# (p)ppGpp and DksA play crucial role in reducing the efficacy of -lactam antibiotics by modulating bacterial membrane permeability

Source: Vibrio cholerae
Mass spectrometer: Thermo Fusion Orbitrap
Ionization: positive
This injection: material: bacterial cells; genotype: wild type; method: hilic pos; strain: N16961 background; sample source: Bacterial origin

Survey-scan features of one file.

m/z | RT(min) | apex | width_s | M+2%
318.8163 | 7.86 | 1.1e4 | 32 | -
236.8315 | 7.86 | 1.1e4 | 114 | -
330.7664 | 7.86 | 1.0e4 | 50 | -
418.7727 | 7.86 | 8.2e3 | 32 | -
252.8627 | 7.86 | 7.7e3 | 355 | -
568.6351 | 7.86 | 6.2e3 | 14 | -
123.0792 | 7.86 | 6.1e3 | 36 | -
210.8469 | 7.89 | 1.5e4 | 39 | -
328.7692 | 7.89 | 1.2e4 | 51 | -
358.7121 | 7.89 | 7.3e3 | 44 | -
188.1281 | 7.89 | 6.8e3 | 41 | -
132.1020 | 7.92 | 1.9e4 | 742 | -
444.6525 | 7.92 | 7.9e3 | 48 | -
312.7616 | 7.92 | 7.5e3 | 300 | -
228.8130 | 7.92 | 6.9e3 | 50 | -
152.0918 | 7.95 | 2.4e4 | 9 | -
247.1653 | 7.95 | 8.3e3 | 37 | -
580.7294 | 7.95 | 7.9e3 | 27 | -
152.1282 | 7.95 | 7.1e3 | 32 | -
310.8288 | 7.95 | 6.7e3 | 71 | -
334.8087 | 7.95 | 6.5e3 | 46 | -
292.7926 | 7.98 | 3.1e4 | 53 | -
442.6549 | 7.98 | 8.6e3 | 158 | -
430.7049 | 7.98 | 8.4e3 | 43 | -
268.8055 | 7.98 | 8.2e3 | 32 | -
235.1904 | 7.98 | 7.4e3 | 96 | -
141.1135 | 7.98 | 7.2e3 | 60 | -
554.7056 | 7.98 | 7.1e3 | 57 | -
556.7032 | 7.98 | 6.7e3 | 30 | -
286.7767 | 8.01 | 1.6e4 | 51 | -
344.7431 | 8.01 | 1.5e4 | 126 | -
360.7094 | 8.01 | 1.0e4 | 130 | -
272.8080 | 8.01 | 1.0e4 | 137 | -
370.7199 | 8.01 | 9.8e3 | 117 | -
390.7694 | 8.01 | 9.2e3 | 50 | -
294.8549 | 8.01 | 7.5e3 | 55 | -
336.7879 | 8.01 | 7.4e3 | 43 | -
394.7464 | 8.01 | 6.6e3 | 44 | -
408.7410 | 8.01 | 6.5e3 | 130 | -
334.7902 | 8.04 | 1.2e4 | 51 | -
116.0529 | 8.04 | 9.5e3 | 311 | -
227.2230 | 8.04 | 9.5e3 | 153 | -
454.6053 | 8.04 | 6.4e3 | 53 | -
528.6820 | 8.04 | 6.2e3 | 53 | -
466.6816 | 8.04 | 6.0e3 | 25 | -
308.7665 | 8.07 | 2.8e4 | 352 | -
228.8179 | 8.07 | 2.1e4 | 307 | -
133.1336 | 8.07 | 1.7e4 | 32 | -
306.7872 | 8.07 | 1.4e4 | 50 | -
332.8110 | 8.07 | 1.3e4 | 138 | -
302.7456 | 8.07 | 1.1e4 | 83 | -
108.0557 | 8.07 | 1.0e4 | 103 | -
404.6990 | 8.07 | 8.1e3 | 75 | -
436.7441 | 8.07 | 6.7e3 | 12 | -
452.3219 | 8.10 | 9.1e3 | 361 | -
406.7435 | 8.10 | 8.2e3 | 85 | -
392.7488 | 8.10 | 8.1e3 | 59 | -
530.6793 | 8.10 | 6.9e3 | 50 | -
234.8339 | 8.13 | 2.7e4 | 119 | -
284.7794 | 8.13 | 1.3e4 | 89 | -
410.7203 | 8.13 | 8.7e3 | 357 | -
468.6789 | 8.16 | 8.3e3 | 80 | -
199.0012 | 8.16 | 7.3e3 | 235 | -
542.6114 | 8.16 | 6.1e3 | 32 | -
174.8960 | 8.19 | 5.3e4 | 217 | -
290.8004 | 8.19 | 2.5e4 | 302 | -
90.0551 | 8.19 | 1.7e4 | 744 | -
308.7845 | 8.19 | 1.0e4 | 114 | -
143.0816 | 8.19 | 6.6e3 | 44 | -
155.1179 | 8.19 | 6.0e3 | 27 | -
127.0503 | 8.19 | 6.0e3 | 14 | -
250.8653 | 8.22 | 1.5e4 | 304 | -
292.7979 | 8.22 | 1.3e4 | 389 | -
346.7405 | 8.22 | 1.3e4 | 154 | -
378.6751 | 8.22 | 1.0e4 | 197 | -
402.7019 | 8.22 | 7.4e3 | 37 | -
274.2458 | 8.22 | 6.6e3 | 57 | -
372.3191 | 8.22 | 6.4e3 | 37 | -
300.8117 | 8.22 | 6.3e3 | 73 | -
226.8208 | 8.24 | 2.8e4 | 481 | -
382.6989 | 8.24 | 1.6e4 | 48 | -
306.2429 | 8.24 | 7.7e3 | 131 | -
374.7439 | 8.24 | 7.6e3 | 226 | -
200.1839 | 8.24 | 7.2e3 | 226 | -
99.0554 | 8.24 | 6.7e3 | 149 | -
138.0550 | 8.24 | 6.2e3 | 12 | -
226.1591 | 8.24 | 6.0e3 | 20 | -
212.8518 | 8.27 | 6.5e4 | 59 | -
270.8105 | 8.27 | 2.1e4 | 87 | -
306.7400 | 8.27 | 8.1e3 | 87 | -
416.9153 | 8.27 | 6.3e3 | 37 | -
213.1486 | 8.27 | 6.1e3 | 11 | -
310.7639 | 8.30 | 2.2e4 | 453 | -
380.6725 | 8.30 | 7.8e3 | 105 | -
570.6797 | 8.30 | 7.8e3 | 12 | -
388.3422 | 8.30 | 7.4e3 | 89 | -
372.7461 | 8.33 | 1.3e4 | 211 | -
418.6758 | 8.33 | 7.2e3 | 34 | -
322.7611 | 8.36 | 8.7e3 | 151 | -
362.7067 | 8.36 | 7.5e3 | 43 | -
87.0442 | 8.36 | 7.0e3 | 161 | -
324.7585 | 8.36 | 6.3e3 | 171 | -
214.8499 | 8.39 | 1.6e4 | 190 | -
133.0972 | 8.39 | 1.5e4 | 18 | -
288.7819 | 8.42 | 1.2e4 | 215 | -
260.8578 | 8.42 | 6.2e3 | 11 | -
127.0503 | 8.45 | 6.1e3 | 21 | -
130.0863 | 8.51 | 9.2e4 | 14 | -
89.1075 | 8.51 | 4.2e4 | 135 | -
128.0707 | 8.51 | 2.8e4 | 16 | -
280.9833 | 8.51 | 2.1e4 | 12 | -
158.0965 | 8.51 | 1.6e4 | 137 | -
207.0506 | 8.51 | 1.3e4 | 11 | -
276.2533 | 8.51 | 1.1e4 | 156 | -
298.9548 | 8.51 | 9.3e3 | 14 | -
167.0485 | 8.51 | 6.3e3 | 51 | -
84.0809 | 8.54 | 6.0e4 | 18 | -
72.0809 | 8.54 | 5.7e4 | 160 | -
296.9572 | 8.54 | 2.2e4 | 11 | -
99.0918 | 8.54 | 1.9e4 | 21 | -
354.9158 | 8.54 | 1.2e4 | 11 | -
356.9131 | 8.54 | 9.1e3 | 9 | -
223.0246 | 8.54 | 8.3e3 | 9 | -
370.8898 | 8.54 | 7.5e3 | 9 | -
85.0649 | 8.54 | 7.0e3 | 12 | -
124.0587 | 8.54 | 6.7e3 | 169 | -
372.8873 | 8.54 | 6.3e3 | 9 | -
209.1536 | 8.54 | 6.0e3 | 18 | -
290.2690 | 8.57 | 9.2e3 | 274 | -
70.0653 | 8.60 | 2.1e4 | 23 | -
213.0749 | 8.60 | 1.7e4 | 12 | -
127.0979 | 8.63 | 4.1e4 | 18 | -
118.0864 | 8.63 | 3.3e4 | 758 | -
112.0871 | 8.63 | 2.3e4 | 14 | -
195.1228 | 8.63 | 1.3e4 | 23 | -
128.0819 | 8.63 | 7.8e3 | 34 | -
200.1282 | 8.63 | 6.6e3 | 71 | -
251.0308 | 8.63 | 6.1e3 | 9 | -
146.0925 | 8.66 | 8.5e3 | 12 | -
145.0972 | 8.66 | 8.5e3 | 39 | -
684.2029 | 8.66 | 6.5e3 | 50 | -
86.0966 | 8.72 | 9.3e3 | 131 | -
358.7120 | 8.72 | 6.3e3 | 32 | -
289.1412 | 8.75 | 7.9e3 | 389 | -
137.0459 | 8.75 | 7.8e3 | 347 | -
520.6294 | 8.75 | 6.9e3 | 224 | -
173.0921 | 8.75 | 6.4e3 | 34 | -
96.9279 | 8.78 | 2.2e4 | 824 | -
386.6939 | 8.78 | 1.1e4 | 339 | -
176.0933 | 8.78 | 1.1e4 | 323 | -
392.6519 | 8.78 | 9.4e3 | 60 | -
282.2792 | 8.81 | 7.6e3 | 709 | -
288.2250 | 8.81 | 7.4e3 | 41 | -
111.0666 | 8.81 | 7.1e3 | 108 | -
328.7692 | 8.81 | 7.1e3 | 39 | -
179.0638 | 8.81 | 7.0e3 | 110 | -
122.0601 | 8.81 | 6.4e3 | 32 | -
418.6757 | 8.84 | 7.2e3 | 78 | -
212.8518 | 8.87 | 6.9e4 | 155 | -
195.1228 | 8.87 | 1.1e4 | 25 | -
360.7170 | 8.90 | 1.3e4 | 190 | -
484.6528 | 8.90 | 8.1e3 | 410 | -
234.8914 | 8.90 | 6.3e3 | 11 | -
234.8399 | 8.90 | 6.2e3 | 41 | -
111.0918 | 8.93 | 7.1e3 | 119 | -
176.8941 | 8.95 | 1.2e4 | 126 | -
402.6680 | 8.95 | 9.8e3 | 355 | -
420.6730 | 8.95 | 9.0e3 | 224 | -
352.7619 | 8.95 | 7.8e3 | 50 | -
207.1591 | 8.95 | 7.4e3 | 135 | -
372.3191 | 8.95 | 6.2e3 | 32 | -
318.8428 | 8.95 | 6.1e3 | 50 | -
508.6792 | 8.98 | 6.8e3 | 78 | -
384.6963 | 9.04 | 2.4e4 | 339 | -
596.7034 | 9.04 | 6.9e3 | 116 | -
362.7145 | 9.07 | 1.3e4 | 231 | -
195.1227 | 9.07 | 1.2e4 | 14 | -
408.7229 | 9.07 | 9.5e3 | 343 | -
398.6440 | 9.07 | 8.4e3 | 284 | -
456.6317 | 9.07 | 6.5e3 | 27 | -
171.1016 | 9.07 | 6.5e3 | 67 | -
75.0999 | 9.07 | 6.2e3 | 117 | -
324.7115 | 9.10 | 7.9e3 | 433 | -
178.1227 | 9.10 | 6.6e3 | 28 | -
286.7844 | 9.16 | 2.0e4 | 270 | -
125.0962 | 9.16 | 6.1e3 | 41 | -
145.0972 | 9.19 | 7.1e3 | 44 | -
102.1278 | 9.19 | 6.9e3 | 185 | -
454.6051 | 9.19 | 6.7e3 | 46 | -
138.0550 | 9.19 | 6.4e3 | 23 | -
274.2459 | 9.19 | 6.4e3 | 23 | -
297.2285 | 9.22 | 1.3e4 | 14 | -
101.0711 | 9.22 | 6.8e3 | 185 | -
268.8314 | 9.25 | 1.4e4 | 718 | -
251.9811 | 9.25 | 9.9e3 | 211 | -
468.6790 | 9.25 | 6.1e3 | 32 | -
510.6767 | 9.25 | 6.1e3 | 119 | -
366.7307 | 9.28 | 9.2e3 | 350 | -
266.8392 | 9.28 | 7.0e3 | 80 | -
444.4048 | 9.28 | 6.1e3 | 35 | -
482.6555 | 9.31 | 8.1e3 | 59 | -
95.0605 | 9.31 | 7.9e3 | 44 | -
290.2771 | 9.31 | 6.3e3 | 94 | -
364.7121 | 9.31 | 6.3e3 | 57 | -
170.8593 | 9.34 | 6.8e3 | 41 | -
137.1074 | 9.34 | 6.5e3 | 30 | -
312.8083 | 9.34 | 6.4e3 | 20 | -
334.3034 | 9.37 | 7.8e3 | 126 | -
323.2987 | 9.37 | 7.0e3 | 331 | -
456.6318 | 9.37 | 6.3e3 | 7 | -
289.7772 | 9.37 | 6.2e3 | 51 | -
355.0115 | 9.40 | 8.0e3 | 83 | -
167.0485 | 9.40 | 6.7e3 | 146 | -
364.7330 | 9.43 | 1.3e4 | 227 | -
392.6517 | 9.43 | 7.4e3 | 27 | -
195.1228 | 9.46 | 1.1e4 | 34 | -
221.1384 | 9.46 | 8.3e3 | 368 | -
352.7619 | 9.49 | 8.9e3 | 393 | -
255.2431 | 9.49 | 8.1e3 | 719 | -
406.7436 | 9.49 | 8.0e3 | 233 | -
450.6159 | 9.49 | 6.2e3 | 14 | -
234.8399 | 9.49 | 6.1e3 | 30 | -
376.7880 | 9.52 | 7.2e3 | 222 | -
126.0550 | 9.52 | 6.9e3 | 128 | -
118.0652 | 9.52 | 6.2e3 | 114 | -
234.2428 | 9.55 | 6.0e3 | 30 | -
195.0877 | 9.58 | 6.8e3 | 30 | -
388.3422 | 9.58 | 6.4e3 | 35 | -
374.6860 | 9.61 | 9.6e3 | 457 | -
270.8287 | 9.63 | 1.0e4 | 561 | -
212.8423 | 9.63 | 7.1e3 | 123 | -
494.6056 | 9.66 | 6.9e3 | 106 | -
584.6092 | 9.66 | 6.7e3 | 48 | -
218.8660 | 9.69 | 6.8e3 | 23 | -
223.0965 | 9.72 | 6.8e3 | 28 | -
306.7400 | 9.75 | 6.2e3 | 44 | -
312.8083 | 9.75 | 6.0e3 | 62 | -
380.6725 | 9.78 | 7.1e3 | 139 | -
266.7531 | 9.78 | 6.3e3 | 60 | -
235.1904 | 9.81 | 8.4e3 | 366 | -
101.0962 | 9.84 | 8.7e3 | 734 | -
434.7466 | 9.84 | 8.1e3 | 350 | -
546.6532 | 9.87 | 8.6e3 | 215 | -
195.1228 | 9.90 | 1.2e4 | 16 | -
284.8053 | 9.90 | 6.2e3 | 21 | -
126.0914 | 9.90 | 6.2e3 | 30 | -
191.1040 | 9.90 | 6.0e3 | 39 | -
378.6809 | 9.96 | 1.0e4 | 122 | -
72.0445 | 9.96 | 8.3e3 | 721 | -
372.3190 | 9.96 | 6.2e3 | 48 | -
133.1336 | 9.96 | 6.1e3 | 37 | -
118.0945 | 9.99 | 8.1e3 | 313 | -
544.6558 | 9.99 | 7.7e3 | 261 | -
248.1857 | 9.99 | 7.0e3 | 206 | -
394.3469 | 9.99 | 6.9e3 | 167 | -
536.6034 | 9.99 | 6.6e3 | 80 | -
195.1226 | 10.02 | 1.2e4 | 12 | -
141.0659 | 10.02 | 6.9e3 | 117 | -
562.6272 | 10.05 | 7.8e3 | 316 | -
572.6771 | 10.05 | 7.4e3 | 405 | -
109.1013 | 10.05 | 6.3e3 | 14 | -
98.0602 | 10.11 | 9.4e3 | 519 | -
309.2274 | 10.14 | 8.1e3 | 295 | -
532.5616 | 10.14 | 7.8e3 | 25 | -
133.0795 | 10.14 | 7.5e3 | 35 | -
234.2428 | 10.17 | 7.0e3 | 27 | -
289.7772 | 10.17 | 6.7e3 | 14 | -
141.1136 | 10.17 | 6.5e3 | 117 | -
588.6511 | 10.26 | 7.4e3 | 32 | -
450.6161 | 10.26 | 6.8e3 | 12 | -
510.5799 | 10.26 | 6.5e3 | 29 | -
257.2476 | 10.29 | 8.4e3 | 522 | -
584.6090 | 10.29 | 6.4e3 | 14 | -
226.1591 | 10.29 | 6.4e3 | 61 | -
168.1231 | 10.32 | 7.1e3 | 355 | -
171.1016 | 10.34 | 6.7e3 | 82 | -
284.8054 | 10.34 | 6.6e3 | 25 | -
350.7642 | 10.37 | 1.4e4 | 405 | -
195.1228 | 10.37 | 1.2e4 | 27 | -
460.6264 | 10.37 | 7.3e3 | 338 | -
178.8735 | 10.40 | 7.3e4 | 799 | -
308.7720 | 10.40 | 1.1e4 | 460 | -
414.6181 | 10.40 | 7.1e3 | 227 | -
218.8600 | 10.40 | 6.3e3 | 18 | -
75.0999 | 10.40 | 6.1e3 | 9 | -
232.8418 | 10.43 | 1.9e4 | 499 | -
306.7400 | 10.46 | 7.6e3 | 55 | -
157.0860 | 10.46 | 6.3e3 | 41 | -
179.0638 | 10.46 | 6.0e3 | 30 | -
209.1536 | 10.49 | 6.9e3 | 30 | -
185.1173 | 10.52 | 6.3e3 | 32 | -
221.1536 | 10.52 | 6.3e3 | 105 | -
508.6792 | 10.61 | 6.4e3 | 80 | -
334.3034 | 10.61 | 6.2e3 | 64 | -
195.1227 | 10.64 | 1.3e4 | 20 | -
71.0857 | 10.67 | 1.6e4 | 771 | -
69.0449 | 10.67 | 6.2e3 | 219 | -
270.8850 | 10.67 | 6.0e3 | 36 | -
277.2653 | 10.70 | 2.3e4 | 222 | -
315.2531 | 10.70 | 1.0e4 | 251 | -
382.7048 | 10.70 | 7.2e3 | 46 | -
162.0761 | 10.73 | 6.1e3 | 29 | -
324.7405 | 10.76 | 2.3e4 | 643 | -
263.2494 | 10.76 | 1.2e4 | 89 | -
141.0053 | 10.76 | 6.1e3 | 53 | -
246.7896 | 10.79 | 9.0e3 | 412 | -
494.6057 | 10.79 | 7.1e3 | 39 | -
122.0601 | 10.79 | 6.5e3 | 96 | -
274.2459 | 10.79 | 6.2e3 | 41 | -
191.1278 | 10.82 | 6.5e3 | 117 | -
250.8079 | 10.85 | 2.8e4 | 616 | -
570.6796 | 10.85 | 7.2e3 | 153 | -
157.1700 | 10.88 | 6.1e4 | 37 | -
434.6498 | 10.88 | 6.3e3 | 133 | -
458.6288 | 10.94 | 1.0e4 | 268 | -
283.2247 | 11.00 | 7.1e3 | 274 | -
536.6034 | 11.00 | 7.0e3 | 71 | -
436.6471 | 11.03 | 9.7e3 | 265 | -
348.7848 | 11.03 | 6.4e3 | 14 | -
126.0663 | 11.03 | 6.0e3 | 30 | -
110.0714 | 11.06 | 7.3e3 | 281 | -
207.1591 | 11.06 | 6.1e3 | 32 | -
79.9899 | 11.09 | 7.2e3 | 162 | -
195.1228 | 11.12 | 1.3e4 | 39 | -
482.6554 | 11.12 | 7.1e3 | 62 | -
454.6051 | 11.12 | 6.6e3 | 18 | -
392.6576 | 11.15 | 8.4e3 | 373 | -
263.2493 | 11.15 | 8.1e3 | 27 | -
180.8716 | 11.15 | 7.2e3 | 190 | -
284.8054 | 11.15 | 7.1e3 | 48 | -
133.1336 | 11.15 | 6.3e3 | 36 | -
170.8593 | 11.18 | 6.3e3 | 48 | -
226.1591 | 11.18 | 6.1e3 | 32 | -
143.0816 | 11.21 | 6.7e3 | 169 | -
380.7069 | 11.24 | 9.3e3 | 222 | -
180.9785 | 11.24 | 6.9e3 | 94 | -
510.6767 | 11.27 | 6.6e3 | 51 | -
209.1536 | 11.27 | 6.3e3 | 114 | -
388.7201 | 11.30 | 7.8e3 | 457 | -
426.6943 | 11.33 | 9.9e3 | 313 | -
227.2006 | 11.33 | 6.4e3 | 36 | -
312.8083 | 11.35 | 6.0e3 | 34 | -
314.7876 | 11.38 | 1.3e4 | 465 | -
139.1482 | 11.38 | 1.3e4 | 569 | -
486.5532 | 11.41 | 1.0e4 | 401 | -
328.7356 | 11.41 | 9.0e3 | 442 | -
252.8055 | 11.44 | 1.4e4 | 469 | -
207.1591 | 11.47 | 6.5e3 | 80 | -
472.5765 | 11.53 | 7.4e3 | 201 | -
132.1496 | 11.56 | 6.6e3 | 75 | -
558.5853 | 11.56 | 6.0e3 | 39 | -
306.7744 | 11.59 | 1.8e4 | 512 | -
195.1228 | 11.59 | 1.3e4 | 14 | -
179.0638 | 11.59 | 7.7e3 | 75 | -
382.7048 | 11.59 | 6.9e3 | 73 | -
145.1336 | 11.65 | 8.1e3 | 307 | -
450.7206 | 11.65 | 7.9e3 | 217 | -
180.8716 | 11.65 | 6.5e3 | 110 | -
195.1227 | 11.68 | 1.2e4 | 16 | -
306.2640 | 11.68 | 6.2e3 | 80 | -
170.8594 | 11.68 | 6.2e3 | 41 | -
123.0846 | 11.74 | 7.6e3 | 132 | -
101.0711 | 11.74 | 6.9e3 | 180 | -
378.6752 | 11.74 | 6.6e3 | 66 | -
221.1536 | 11.77 | 7.6e3 | 30 | -
124.0587 | 11.77 | 6.5e3 | 112 | -
176.8941 | 11.77 | 6.1e3 | 75 | -
87.0442 | 11.80 | 7.5e3 | 84 | -
234.9172 | 11.80 | 7.2e3 | 153 | -
450.6159 | 11.80 | 6.3e3 | 20 | -
596.7032 | 11.80 | 6.1e3 | 25 | -
287.7799 | 11.86 | 8.4e3 | 327 | -
114.1108 | 11.89 | 6.1e3 | 25 | -
394.3469 | 11.92 | 6.6e3 | 46 | -
286.8027 | 11.92 | 6.0e3 | 103 | -
167.0485 | 11.95 | 6.9e3 | 243 | -
474.6030 | 11.98 | 6.7e3 | 139 | -
195.1228 | 12.01 | 1.4e4 | 16 | -
355.0115 | 12.01 | 7.5e3 | 165 | -
242.2843 | 12.01 | 6.9e3 | 25 | -
218.9433 | 12.04 | 8.4e3 | 174 | -
99.0554 | 12.06 | 7.9e3 | 583 | -
392.6518 | 12.09 | 8.0e3 | 327 | -
191.1040 | 12.12 | 6.4e3 | 82 | -
482.6554 | 12.15 | 6.1e3 | 69 | -
181.0285 | 12.18 | 5.8e4 | 609 | -
166.0517 | 12.18 | 7.2e3 | 73 | -
284.8053 | 12.18 | 6.6e3 | 116 | -
297.2401 | 12.21 | 8.6e3 | 128 | -
570.6796 | 12.21 | 6.9e3 | 137 | -
226.1591 | 12.21 | 6.4e3 | 37 | -
558.5851 | 12.21 | 6.1e3 | 23 | -
102.1279 | 12.24 | 6.1e3 | 60 | -
195.1228 | 12.27 | 1.2e4 | 21 | -
266.8392 | 12.30 | 8.4e3 | 394 | -
390.6600 | 12.33 | 7.3e3 | 389 | -
408.6261 | 12.36 | 8.4e3 | 492 | -
374.7438 | 12.36 | 7.6e3 | 119 | -
348.7591 | 12.36 | 6.0e3 | 32 | -
263.2494 | 12.39 | 1.0e4 | 126 | -
